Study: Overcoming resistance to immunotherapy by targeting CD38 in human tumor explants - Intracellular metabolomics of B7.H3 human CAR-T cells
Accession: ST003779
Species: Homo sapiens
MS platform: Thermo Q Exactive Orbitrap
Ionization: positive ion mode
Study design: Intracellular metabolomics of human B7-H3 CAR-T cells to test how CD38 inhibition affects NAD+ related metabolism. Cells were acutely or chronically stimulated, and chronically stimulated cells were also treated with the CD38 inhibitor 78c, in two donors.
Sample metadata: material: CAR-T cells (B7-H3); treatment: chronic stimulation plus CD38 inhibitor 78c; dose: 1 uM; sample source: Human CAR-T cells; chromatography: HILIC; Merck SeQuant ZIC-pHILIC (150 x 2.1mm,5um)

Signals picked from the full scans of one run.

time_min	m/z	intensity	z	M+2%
8.17	249.108	1.7e6	-	-
8.17	321.093	6.6e5	-	-
8.17	148.097	4.5e5	-	-
8.17	276.065	4.1e5	-	-
8.17	290.098	2.6e5	-	-
8.17	200.017	2.4e5	-	-
8.21	245.077	1.4e6	1	-
8.21	376.135	7.8e5	-	-
8.21	351.082	4.9e5	-	-
8.21	164.067	4.0e5	-	-
8.21	153.102	3.0e5	-	-
8.21	244.129	2.6e5	-	-
8.23	159.077	7.1e5	-	-
8.23	419.164	3.3e5	-	-
8.25	149.027	1.3e6	-	-
8.27	174.063	1.5e6	-	-
8.27	173.067	3.1e5	-	-
8.27	171.070	3.0e5	-	-
8.27	211.108	2.6e5	-	-
8.29	171.064	1.6e6	-	-
8.29	271.093	1.1e6	-	-
8.29	123.041	7.6e5	-	-
8.29	286.104	5.7e5	-	-
8.29	194.049	5.1e5	-	-
8.29	158.093	4.2e5	-	-
8.31	247.129	1.0e6	-	-
8.31	158.056	8.1e5	-	-
8.31	950.710	3.3e5	3	-
8.31	77.027	2.8e5	-	-
8.31	231.061	2.8e5	-	-
8.34	307.040	5.7e5	-	-
8.34	376.085	5.6e5	-	-
8.34	269.077	4.4e5	-	-
8.34	291.119	3.3e5	-	-
8.34	312.977	2.4e5	-	-
8.36	169.061	1.2e6	1	-
8.36	209.004	9.4e5	-	-
8.36	163.072	8.6e5	-	-
8.36	139.050	7.5e5	-	-
8.36	123.055	4.6e5	-	-
8.36	121.040	4.6e5	-	-
8.36	950.933	3.0e5	-	-
8.36	950.822	3.0e5	-	-
8.38	180.087	1.9e6	-	-
8.38	204.087	1.3e6	-	-
8.38	279.059	9.0e5	-	-
8.38	235.093	7.4e5	-	-
8.38	151.050	3.9e5	-	-
8.38	318.080	2.8e5	-	-
8.38	216.051	2.5e5	-	-
8.40	244.092	1.4e6	1	-
8.40	296.098	1.4e6	-	-
8.40	227.066	1.0e6	-	-
8.40	295.114	4.4e5	-	-
8.40	392.112	3.6e5	-	-
8.40	359.109	3.6e5	-	-
8.40	177.088	3.3e5	-	-
8.40	242.077	2.7e5	-	-
8.40	386.120	2.4e5	-	-
8.42	205.068	8.2e5	-	-
8.42	354.103	6.7e5	-	-
8.42	228.098	6.6e5	-	-
8.42	196.061	5.9e5	-	-
8.42	160.061	5.8e5	-	-
8.42	186.076	3.6e5	-	-
8.42	115.095	3.2e5	-	-
8.42	115.076	3.1e5	-	-
8.42	224.978	2.6e5	-	-
8.42	173.021	2.4e5	-	-
8.44	269.040	1.2e6	-	-
8.44	133.105	8.0e5	-	-
8.44	129.066	7.8e5	-	-
8.44	211.019	7.0e5	-	-
8.44	259.093	6.3e5	-	-
8.44	305.098	6.1e5	-	-
8.44	378.114	4.8e5	-	-
8.44	260.077	4.4e5	-	-
8.44	206.103	4.2e5	-	-
8.44	350.108	2.4e5	-	-
8.46	248.077	1.1e6	-	-
8.46	333.093	1.1e6	-	-
8.46	328.104	9.7e5	-	-
8.46	333.060	7.8e5	-	-
8.46	112.039	5.8e5	-	-
8.46	303.082	4.4e5	-	-
8.46	302.053	3.7e5	-	-
8.46	356.099	2.8e5	-	-
8.46	325.031	2.8e5	-	-
8.48	298.094	2.4e6	1	-
8.48	326.089	1.6e6	-	-
8.48	303.049	1.5e6	-	-
8.48	331.044	7.3e5	-	-
8.48	297.098	6.9e5	-	-
8.48	319.023	4.9e5	-	-
8.48	150.066	3.8e5	-	-
8.48	407.023	3.3e5	-	-
8.48	325.093	3.2e5	-	-
8.48	315.082	2.9e5	-	-
8.48	347.018	2.8e5	-	-
8.48	332.098	2.4e5	-	-
8.50	181.061	5.6e5	-	-
8.50	181.008	5.5e5	-	-
8.50	208.082	5.3e5	-	-
8.50	495.139	3.2e5	-	-
8.52	199.072	1.1e6	-	-
8.52	190.071	9.0e5	-	-
8.52	284.982	3.6e5	-	-
8.52	125.035	3.5e5	-	-
8.52	238.082	3.1e5	-	-
8.52	235.081	2.9e5	-	-
8.52	350.060	2.6e5	-	-
8.52	260.124	2.6e5	-	-
8.54	328.078	1.1e6	-	-
8.54	226.071	8.9e5	-	-
8.54	128.034	6.3e5	-	-
8.54	142.050	5.6e5	-	-
8.54	247.140	4.5e5	-	-
8.54	262.092	4.2e5	-	-
8.54	287.087	4.1e5	-	-
8.54	166.061	3.6e5	-	-
8.54	403.146	3.6e5	-	-
8.54	243.098	3.4e5	-	-
8.54	388.105	3.1e5	-	-
8.54	290.099	2.5e5	-	-
8.54	171.040	2.4e5	-	-
8.56	166.071	1.8e6	-	-
8.56	172.061	1.5e6	-	-
8.56	257.077	1.5e6	-	-
8.56	215.066	1.3e6	-	-
8.56	109.076	1.1e6	-	-
8.56	220.082	1.0e6	-	-
8.56	302.098	9.9e5	-	-
8.56	194.103	9.0e5	-	-
8.56	229.130	8.8e5	-	-
8.56	410.083	8.3e5	1	-
8.56	357.141	7.1e5	-	-
8.56	322.077	6.4e5	-	-
8.56	354.084	6.3e5	-	-
8.56	338.342	5.6e5	-	-
8.56	261.072	5.2e5	-	-
8.56	285.072	4.5e5	-	-
8.56	282.118	4.4e5	-	-
8.56	231.050	4.0e5	-	-
8.56	241.082	3.9e5	-	-
8.56	213.094	3.7e5	-	-
8.56	313.176	3.4e5	-	-
8.56	126.103	3.4e5	-	-
8.56	273.072	3.4e5	-	-
8.56	242.114	2.9e5	-	-
8.56	162.040	2.7e5	-	-
8.56	264.108	2.4e5	-	-
8.58	191.066	1.2e6	-	-
8.58	276.071	5.4e5	-	-
8.58	195.077	4.6e5	-	-
8.58	261.061	3.9e5	-	-
8.58	195.062	3.8e5	-	-
8.58	266.087	3.4e5	-	-
8.58	225.072	3.1e5	-	-
8.58	182.045	3.0e5	-	-
8.58	165.079	2.9e5	-	-
8.58	160.024	2.8e5	-	-
8.58	348.055	2.6e5	-	-
8.58	402.068	2.6e5	-	-
8.58	231.117	2.4e5	-	-
8.59	258.045	2.0e6	-	-
8.59	278.087	6.8e5	-	-
8.59	336.022	5.8e5	-	-
8.59	263.000	5.3e5	-	-
8.59	289.055	4.9e5	-	-
8.59	257.049	4.2e5	-	-
8.59	188.056	4.0e5	-	-
8.59	264.071	2.5e5	-	-
8.61	246.108	8.5e5	-	-
8.61	218.066	7.4e5	-	-
8.61	341.059	6.7e5	-	-
8.61	303.069	5.5e5	-	-
8.61	243.048	5.0e5	-	-
8.61	294.082	4.2e5	-	-
8.61	235.030	3.2e5	-	-
8.61	201.040	3.0e5	-	-
8.63	166.090	2.2e6	-	-
8.63	156.029	2.1e6	1	-
8.63	174.040	1.9e6	-	-
8.63	203.056	1.6e6	1	-
8.63	148.061	1.5e6	-	-
8.63	236.014	1.0e6	-	-
8.63	143.034	1.0e6	-	-
8.63	307.066	1.0e6	-	-
8.63	147.077	9.8e5	-	-
8.63	147.040	7.9e5	-	-
8.63	238.092	7.4e5	-	-
8.63	146.045	7.0e5	-	-
8.63	232.043	6.6e5	-	-
8.63	164.056	5.8e5	-	-
8.63	346.124	5.7e5	-	-
8.63	246.061	5.2e5	-	-
8.63	140.034	4.8e5	-	-
8.63	364.017	4.5e5	-	-
8.63	221.066	4.2e5	-	-
8.63	209.077	4.1e5	-	-
